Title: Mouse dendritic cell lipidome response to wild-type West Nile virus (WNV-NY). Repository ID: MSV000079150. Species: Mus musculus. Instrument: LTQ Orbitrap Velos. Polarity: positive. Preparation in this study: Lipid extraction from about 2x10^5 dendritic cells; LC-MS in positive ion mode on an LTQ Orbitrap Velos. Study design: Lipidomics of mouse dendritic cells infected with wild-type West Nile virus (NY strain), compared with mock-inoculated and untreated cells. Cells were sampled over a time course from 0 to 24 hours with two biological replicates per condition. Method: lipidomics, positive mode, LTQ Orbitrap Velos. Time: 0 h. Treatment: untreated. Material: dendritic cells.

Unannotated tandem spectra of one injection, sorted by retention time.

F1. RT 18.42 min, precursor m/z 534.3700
strong (>30%): 376.180 377.182 432.243 433.246 489.310
medium (5-30%): 375.174 488.304 534.366
weak (<5%): 94.936 490.483

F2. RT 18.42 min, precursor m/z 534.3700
strong (>30%): 488.345 489.294
medium (5-30%): 431.363 432.258 433.231 487.550

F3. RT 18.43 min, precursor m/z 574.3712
strong (>30%): 375.176 431.238 487.302
weak (<5%): 122.045 125.097 169.087 176.916 265.065 292.188 305.092 335.410

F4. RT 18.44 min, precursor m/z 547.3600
strong (>30%): 91.127 95.980 151.129 154.840 366.334 375.166 376.183 389.451 522.899
medium (5-30%): 132.983

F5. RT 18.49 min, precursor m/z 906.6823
strong (>30%): 889.658
medium (5-30%): 233.065 291.145 349.223 407.328 465.367 523.395 581.533 639.419 888.863
weak (<5%): 483.418 541.492 599.417 697.585

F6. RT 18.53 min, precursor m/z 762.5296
strong (>30%): 487.315
medium (5-30%): 276.204 375.193 431.229

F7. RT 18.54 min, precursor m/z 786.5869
strong (>30%): 282.282 375.176 431.239
medium (5-30%): 247.245 265.255 487.303

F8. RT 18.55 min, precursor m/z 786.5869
strong (>30%): 282.268 300.297
medium (5-30%): 265.254 487.307 768.676
weak (<5%): 247.250 431.275

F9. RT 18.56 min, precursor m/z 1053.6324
strong (>30%): 509.395 549.541 567.321 683.170 995.593 997.449 998.465
medium (5-30%): 349.116 437.103 586.446 654.345 760.743 797.507 938.050 941.653 996.332 1035.530 1036.841

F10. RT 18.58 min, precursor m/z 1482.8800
strong (>30%): 996.537 1427.083
medium (5-30%): 940.515 995.835 998.889 1013.405 1426.415 1428.039

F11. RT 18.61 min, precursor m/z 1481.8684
strong (>30%): 995.623
medium (5-30%): 828.076 939.645 996.260 1021.583 1271.838 1425.985
weak (<5%): 883.364

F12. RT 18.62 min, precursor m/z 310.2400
strong (>30%): 180.996 237.095 292.273 293.244
medium (5-30%): 198.061 224.040 255.111 256.231 275.343 278.275
weak (<5%): 178.221 254.210 282.221

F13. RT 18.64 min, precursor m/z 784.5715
strong (>30%): 298.258 728.550 766.644
medium (5-30%): 263.227 281.308 487.457 766.020
weak (<5%): 280.271

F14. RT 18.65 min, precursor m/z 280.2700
strong (>30%): 245.229 263.240 280.267
medium (5-30%): 95.087 109.102
weak (<5%): 97.102 114.093 121.103 123.118 128.108 135.118 149.134 151.150 161.134 163.150 165.166 179.182 263.203

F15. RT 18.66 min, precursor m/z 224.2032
strong (>30%): 189.114 206.221 207.168
medium (5-30%): 123.087 151.016 167.078 178.109 180.990 195.180 196.076 205.200
weak (<5%): 109.074

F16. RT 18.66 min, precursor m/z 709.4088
strong (>30%): 280.147 366.185
medium (5-30%): 133.087 310.122 410.212 454.238 498.265
weak (<5%): 692.382

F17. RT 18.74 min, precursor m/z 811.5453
strong (>30%): 375.177 431.241
medium (5-30%): 112.915 133.087 184.073 243.048 290.218 344.661 404.490 487.301 514.016 567.357 593.968 610.552 699.255 798.132 800.453
weak (<5%): 92.090

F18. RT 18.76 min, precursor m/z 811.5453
strong (>30%): 325.181 487.255
medium (5-30%): 277.130 290.142 294.279 375.103 431.216 793.719 794.644
weak (<5%): 755.340

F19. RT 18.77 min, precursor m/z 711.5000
strong (>30%): 224.139 225.140 487.314 488.296 694.410
medium (5-30%): 431.275 432.262 693.446
weak (<5%): 655.319

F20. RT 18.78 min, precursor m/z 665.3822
strong (>30%): 280.147 366.185
medium (5-30%): 133.087 310.122 410.211 454.238 498.265
weak (<5%): 224.084

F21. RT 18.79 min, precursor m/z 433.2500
strong (>30%): 147.118 245.000 321.032 377.096
medium (5-30%): 98.985 161.134 163.017 189.165 215.146 223.054 226.990 279.117
weak (<5%): 91.055 133.102 151.017 159.022 159.082 181.028

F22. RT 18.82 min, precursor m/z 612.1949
strong (>30%): 223.054 279.117 335.180 539.105 595.168
medium (5-30%): 213.166 215.145 271.208 375.159 407.010 483.042 565.157
weak (<5%): 159.082 163.017 193.043 243.177 260.995 499.248

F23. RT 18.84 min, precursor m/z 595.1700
strong (>30%): 279.117 565.158 595.168
medium (5-30%): 147.118 163.017 215.145 223.054 271.209 335.180 376.999 388.999 407.010 483.042 509.095 539.106
weak (<5%): 98.985 159.082 358.987

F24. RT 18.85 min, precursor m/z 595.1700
strong (>30%): 335.153 539.120 565.156
medium (5-30%): 223.007 271.195 279.072 388.975 407.022 483.042 509.088
weak (<5%): 215.094 539.734

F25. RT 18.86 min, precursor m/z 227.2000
strong (>30%): 199.033 227.203

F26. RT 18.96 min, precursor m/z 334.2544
strong (>30%): 280.245 316.210
medium (5-30%): 298.280

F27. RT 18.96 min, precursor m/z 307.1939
strong (>30%): 290.215
medium (5-30%): 178.088 219.104 222.151 233.156 247.172 262.220 272.204 275.167 289.233
weak (<5%): 177.093 244.209

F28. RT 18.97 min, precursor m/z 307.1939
strong (>30%): 275.119 290.186
medium (5-30%): 219.054 289.205
weak (<5%): 251.141

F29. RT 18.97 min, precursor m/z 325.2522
strong (>30%): 128.108 135.118
medium (5-30%): 93.071 95.087 97.066 97.102 107.087 109.102 111.118 121.103 123.118 145.102 163.113 207.213 217.198 253.219 271.229 307.266

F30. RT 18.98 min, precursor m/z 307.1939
strong (>30%): 275.102 290.185
medium (5-30%): 219.047 289.214

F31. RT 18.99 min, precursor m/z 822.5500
strong (>30%): 375.176 431.238
medium (5-30%): 263.239 280.266 281.269 319.112 376.179 377.180 432.244 433.244 487.311
weak (<5%): 263.040 489.318 543.260

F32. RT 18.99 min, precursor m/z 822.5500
strong (>30%): 280.227 336.211 487.255 822.550
medium (5-30%): 245.219 263.193 281.217 318.357 334.217 335.227 375.130 431.187 432.293 488.353 489.336
weak (<5%): 282.296 804.609 805.640

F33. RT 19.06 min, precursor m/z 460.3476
strong (>30%): 443.320
medium (5-30%): 404.245 405.178 425.327 442.366
weak (<5%): 280.297 310.229 415.294 444.263 452.062

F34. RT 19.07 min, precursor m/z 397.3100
strong (>30%): 177.154 189.137 301.217 327.231 341.291 351.332 379.304
medium (5-30%): 121.101 149.120 163.159 175.178 203.196 221.155 223.134 233.243 273.159 303.273 355.297

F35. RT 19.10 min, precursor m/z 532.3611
strong (>30%): 375.176 431.239 487.302
medium (5-30%): 532.361
weak (<5%): 319.111

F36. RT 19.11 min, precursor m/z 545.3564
strong (>30%): 527.429
medium (5-30%): 185.061 231.264 369.172 510.331 525.165 528.336

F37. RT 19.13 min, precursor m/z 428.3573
strong (>30%): 299.017 341.005 355.161 372.246
medium (5-30%): 243.147 318.897 353.960 371.383 373.287 382.288 383.271 392.328 410.470 411.305
weak (<5%): 316.238 358.959 412.353

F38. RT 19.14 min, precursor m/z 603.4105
strong (>30%): 375.161 547.179 548.181 561.232
medium (5-30%): 114.093 116.108 116.974 117.076 159.863 221.239 237.767 374.059 455.385 491.116 505.150 522.705 543.211 562.235

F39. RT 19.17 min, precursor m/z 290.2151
strong (>30%): 262.193
medium (5-30%): 245.151 272.220 273.230
weak (<5%): 166.150 192.078 222.140

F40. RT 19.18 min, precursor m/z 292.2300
strong (>30%): 151.113 177.129 275.204 292.231
medium (5-30%): 99.082 137.098 149.134 154.124 159.119 161.098 163.113 165.129 170.119 184.135 194.156 247.208 257.193 274.220

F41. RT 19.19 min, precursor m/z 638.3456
strong (>30%): 582.252
medium (5-30%): 393.090 394.094 451.168 525.187 526.189 581.248
weak (<5%): 337.028

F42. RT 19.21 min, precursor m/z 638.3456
strong (>30%): 582.259
medium (5-30%): 581.328 621.297
weak (<5%): 496.128 583.284

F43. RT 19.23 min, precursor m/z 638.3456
strong (>30%): 582.276
medium (5-30%): 496.225 581.278 583.275 621.303
weak (<5%): 526.226

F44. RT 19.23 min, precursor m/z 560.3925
strong (>30%): 280.147 375.176
medium (5-30%): 224.084 310.121 366.185 431.238 487.302
weak (<5%): 117.056 133.087 322.158

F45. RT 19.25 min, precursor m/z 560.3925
strong (>30%): 366.184 487.333 504.248
medium (5-30%): 431.296 486.655 543.313
weak (<5%): 280.230 310.163

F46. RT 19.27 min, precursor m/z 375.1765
strong (>30%): 263.050 319.113 375.176

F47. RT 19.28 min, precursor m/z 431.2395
strong (>30%): 263.050 319.113 375.176

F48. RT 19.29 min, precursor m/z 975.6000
strong (>30%): 375.204 376.213 431.271 432.289 487.373 488.348 489.347
medium (5-30%): 263.040 319.110 320.276 377.221 433.368

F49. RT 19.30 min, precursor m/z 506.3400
strong (>30%): 376.181 377.182 433.245 489.309
medium (5-30%): 102.140 126.855 279.930 319.099 374.942 375.160 401.190 432.241
weak (<5%): 103.058 114.088 266.284

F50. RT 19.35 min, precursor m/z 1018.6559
strong (>30%): 531.327 532.350
medium (5-30%): 504.518 824.599 962.517 963.486
weak (<5%): 533.222 550.411 586.749 659.442 959.547 961.463 972.724 1001.266

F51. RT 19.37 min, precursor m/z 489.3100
strong (>30%): 376.179 377.182
medium (5-30%): 320.114 321.119 375.166 388.198 433.246
weak (<5%): 183.982 192.222 223.767 263.038 333.270 374.151 416.198 431.230 432.248

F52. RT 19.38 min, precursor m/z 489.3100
strong (>30%): 432.314 433.278
medium (5-30%): 376.205 377.215

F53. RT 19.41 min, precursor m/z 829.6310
strong (>30%): 531.291 532.326
medium (5-30%): 343.308 509.389 812.491
weak (<5%): 811.450

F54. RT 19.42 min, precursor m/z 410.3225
strong (>30%): 339.236 354.259 395.299
medium (5-30%): 283.172 298.196 410.322

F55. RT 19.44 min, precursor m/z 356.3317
strong (>30%): 285.013 286.013 320.259
medium (5-30%): 266.186 284.197 300.171
weak (<5%): 268.002

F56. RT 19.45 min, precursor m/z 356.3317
strong (>30%): 320.249
medium (5-30%): 266.323 267.030 267.988 268.978 282.204 300.138 311.260 338.340 339.355
weak (<5%): 281.214 284.220 340.240

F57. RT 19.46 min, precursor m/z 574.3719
strong (>30%): 375.175 431.239
medium (5-30%): 104.099 195.907 487.301 518.345
weak (<5%): 167.942 170.162 246.755 309.251 328.706 360.129 376.161 455.813 491.458 534.060

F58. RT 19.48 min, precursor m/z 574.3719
strong (>30%): 487.333 518.361
medium (5-30%): 431.331 481.529 516.346 529.463 539.408 556.430
weak (<5%): 488.389 497.382 511.503 532.569 557.384

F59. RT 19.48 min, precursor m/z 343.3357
strong (>30%): 134.918 172.117 185.145 294.135 309.890 316.793 326.249

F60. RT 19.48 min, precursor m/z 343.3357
strong (>30%): 298.244
medium (5-30%): 280.247 325.231

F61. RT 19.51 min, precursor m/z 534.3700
strong (>30%): 488.325 489.289
medium (5-30%): 431.252 432.248 433.247 487.412
weak (<5%): 489.943

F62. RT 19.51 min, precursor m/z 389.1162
strong (>30%): 119.087 333.139
medium (5-30%): 101.980 159.022 175.018 191.145 215.085 261.032 332.139 333.095 361.245 375.158

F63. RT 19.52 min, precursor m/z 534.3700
strong (>30%): 488.377 489.324
medium (5-30%): 431.307 432.292 433.284 487.503
weak (<5%): 489.950

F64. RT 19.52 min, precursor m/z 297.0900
strong (>30%): 169.160 225.187 279.235
medium (5-30%): 95.087 97.102 109.102 121.102 123.118 135.082 135.118 149.134 189.166 207.177 233.229 243.214 261.224 280.239 281.055

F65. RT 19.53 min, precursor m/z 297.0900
strong (>30%): 279.231 281.045
medium (5-30%): 225.177 261.268 278.341 280.225
weak (<5%): 169.132 207.216 243.199

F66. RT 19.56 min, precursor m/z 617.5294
strong (>30%): 320.239
medium (5-30%): 525.190 559.474 561.405 573.474 599.356 600.380
weak (<5%): 601.254

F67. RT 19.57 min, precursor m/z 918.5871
strong (>30%): 311.303 841.369 900.535 901.644 918.584
medium (5-30%): 320.091 361.232 574.276 578.412 673.446 676.547 689.693 822.525 837.360 837.986 847.916 865.676 877.063

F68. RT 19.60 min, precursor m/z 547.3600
strong (>30%): 121.066 133.087 165.093 247.209 248.212 292.239
medium (5-30%): 90.064 122.070 134.090 147.083 163.139 166.096 209.118 215.926 248.988 291.234 376.179 516.157

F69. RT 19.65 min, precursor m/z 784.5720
strong (>30%): 487.290 766.634
medium (5-30%): 280.258 728.594 765.933
weak (<5%): 245.293 263.195 281.234 431.415 765.029

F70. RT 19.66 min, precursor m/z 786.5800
strong (>30%): 298.283 299.237 768.475
medium (5-30%): 280.207 281.230 282.223 300.265 487.259 488.316 489.378 730.507 769.364
weak (<5%): 184.023 432.313 751.246

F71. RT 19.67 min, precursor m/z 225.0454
strong (>30%): 105.035 109.102 147.045 151.113 190.169 193.123 197.098 208.180 209.031 211.008
medium (5-30%): 109.020 169.103 195.018

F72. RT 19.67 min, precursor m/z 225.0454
strong (>30%): 207.158 209.016
medium (5-30%): 151.137 190.166 208.261
weak (<5%): 165.188 169.111 193.156 211.091

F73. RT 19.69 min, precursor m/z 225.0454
strong (>30%): 207.126 209.060
medium (5-30%): 151.186 152.085 165.185 169.157 193.144 208.137 210.982
weak (<5%): 97.130 121.122

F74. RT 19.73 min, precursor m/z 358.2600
strong (>30%): 116.054 229.975
medium (5-30%): 239.971 288.009 358.258
weak (<5%): 283.037 286.012 287.008 320.259
